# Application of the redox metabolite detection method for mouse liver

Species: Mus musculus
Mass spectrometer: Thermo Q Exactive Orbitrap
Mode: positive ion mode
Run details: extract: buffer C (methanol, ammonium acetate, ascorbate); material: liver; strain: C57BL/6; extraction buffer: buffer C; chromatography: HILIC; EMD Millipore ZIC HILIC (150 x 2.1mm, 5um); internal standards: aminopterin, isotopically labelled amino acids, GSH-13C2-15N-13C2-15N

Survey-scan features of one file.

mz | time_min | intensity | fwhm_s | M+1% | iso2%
74.096 | 14.16 | 4.3e6 | 35 | - | -
246.181 | 14.24 | 4.2e6 | 21 | 11 | 1
128.954 | 14.34 | 5.7e5 | 23 | - | -
137.071 | 14.51 | 6.9e5 | 39 | - | -
74.096 | 14.71 | 4.0e6 | 12 | - | -
175.119 | 14.74 | 8.8e5 | 23 | 6 | -
185.127 | 14.84 | 4.5e5 | 26 | - | -
74.097 | 14.89 | 3.4e6 | 6 | - | -
74.096 | 15.02 | 4.8e6 | 15 | - | -
118.086 | 15.02 | 5.5e5 | 6 | - | -
146.165 | 15.02 | 4.0e5 | 94 | - | -
342.139 | 15.02 | 2.9e5 | 6 | - | -
128.954 | 15.09 | 7.8e5 | 45 | - | -
74.096 | 15.17 | 3.9e6 | 9 | - | -
74.096 | 15.39 | 4.2e6 | 23 | - | -
130.159 | 15.39 | 3.5e5 | 98 | - | -
74.096 | 15.64 | 3.7e6 | 8 | - | -
342.139 | 15.77 | 5.7e5 | 11 | - | -
221.111 | 15.77 | 3.3e5 | 14 | - | -
74.096 | 15.87 | 4.7e6 | 35 | - | -
128.954 | 15.95 | 7.0e5 | 74 | - | -
118.086 | 16.00 | 1.6e6 | 6 | - | -
342.139 | 16.00 | 1.4e6 | 6 | - | -
162.112 | 16.00 | 5.1e5 | 6 | - | -
319.149 | 16.00 | 5.0e5 | 6 | - | -
364.121 | 16.00 | 4.4e5 | 6 | - | -
309.129 | 16.00 | 4.2e5 | 8 | - | -
204.123 | 16.00 | 4.1e5 | 6 | - | -
184.073 | 16.00 | 3.2e5 | 6 | - | -
135.102 | 16.37 | 4.6e5 | 20 | - | -
130.159 | 16.40 | 3.0e5 | 32 | - | -
74.096 | 16.45 | 3.5e6 | 23 | - | -
342.139 | 16.70 | 3.5e5 | 6 | - | -
74.096 | 16.83 | 4.0e6 | 23 | - | -
74.097 | 16.93 | 3.7e6 | 9 | - | -
146.165 | 17.10 | 4.0e5 | 140 | - | -
130.159 | 17.10 | 3.0e5 | 41 | - | -
135.102 | 17.23 | 4.5e5 | 41 | - | -
74.096 | 17.35 | 3.8e6 | 23 | - | -
128.954 | 17.35 | 6.1e5 | 15 | - | -
135.102 | 17.45 | 4.8e5 | 38 | - | -
130.159 | 17.48 | 2.9e5 | 23 | - | -
74.096 | 17.61 | 3.8e6 | 15 | - | -
146.165 | 17.61 | 4.0e5 | 24 | - | -
74.096 | 17.78 | 3.3e6 | 9 | - | -
146.165 | 17.98 | 4.4e5 | 63 | - | -
139.123 | 17.98 | 3.9e5 | 300 | - | -
113.107 | 17.98 | 3.2e5 | 8 | - | -
143.040 | 18.01 | 3.0e5 | 158 | - | -
74.096 | 18.23 | 3.5e6 | 20 | - | -
143.040 | 18.26 | 3.1e5 | 18 | - | -
135.102 | 18.28 | 4.4e5 | 39 | - | -
113.107 | 18.31 | 3.0e5 | 29 | - | -
74.096 | 18.66 | 3.8e6 | 21 | - | -
74.096 | 18.79 | 3.4e6 | 15 | - | -
74.096 | 19.11 | 3.6e6 | 17 | - | -
146.165 | 19.11 | 4.4e5 | 66 | - | -
113.107 | 19.11 | 3.2e5 | 23 | - | -
74.096 | 19.31 | 3.1e6 | 17 | - | -
74.096 | 19.44 | 2.8e6 | 11 | - | -
234.918 | 19.64 | 1.8e6 | 45 | 3 | 2
274.910 | 19.64 | 1.7e6 | 45 | 3 | 2
168.946 | 19.64 | 8.0e5 | 47 | - | -
380.874 | 19.64 | 6.6e5 | 42 | 5 | -
552.811 | 19.64 | 4.7e5 | 38 | - | -
340.882 | 19.67 | 9.4e5 | 42 | - | -
446.846 | 19.67 | 6.0e5 | 41 | 6 | -
486.839 | 19.67 | 4.2e5 | 41 | - | -
128.954 | 19.74 | 7.4e6 | 47 | - | -
74.096 | 19.89 | 3.0e6 | 15 | - | -
113.107 | 19.92 | 3.2e5 | 38 | 8 | -
290.884 | 20.04 | 4.0e5 | 12 | - | -
160.901 | 20.07 | 6.4e5 | 6 | - | -
250.891 | 20.07 | 4.8e5 | 12 | - | -
144.927 | 20.09 | 2.0e6 | 15 | - | -
266.865 | 20.12 | 3.7e5 | 12 | - | -
306.858 | 20.12 | 2.9e5 | 12 | - | -
146.165 | 20.14 | 4.2e5 | 15 | - | -
282.839 | 20.19 | 4.1e5 | 17 | - | -
160.901 | 20.22 | 2.0e6 | 11 | - | -
74.096 | 20.37 | 3.5e6 | 20 | - | -
298.813 | 20.42 | 4.9e5 | 48 | - | -
176.875 | 20.57 | 3.7e6 | 39 | 1 | 22
94.930 | 20.60 | 8.0e5 | 35 | - | -
314.787 | 20.60 | 5.2e5 | 33 | - | -
74.097 | 20.65 | 2.5e6 | 8 | - | -
160.901 | 20.72 | 1.3e6 | 11 | - | -
139.123 | 20.82 | 3.3e5 | 17 | - | -
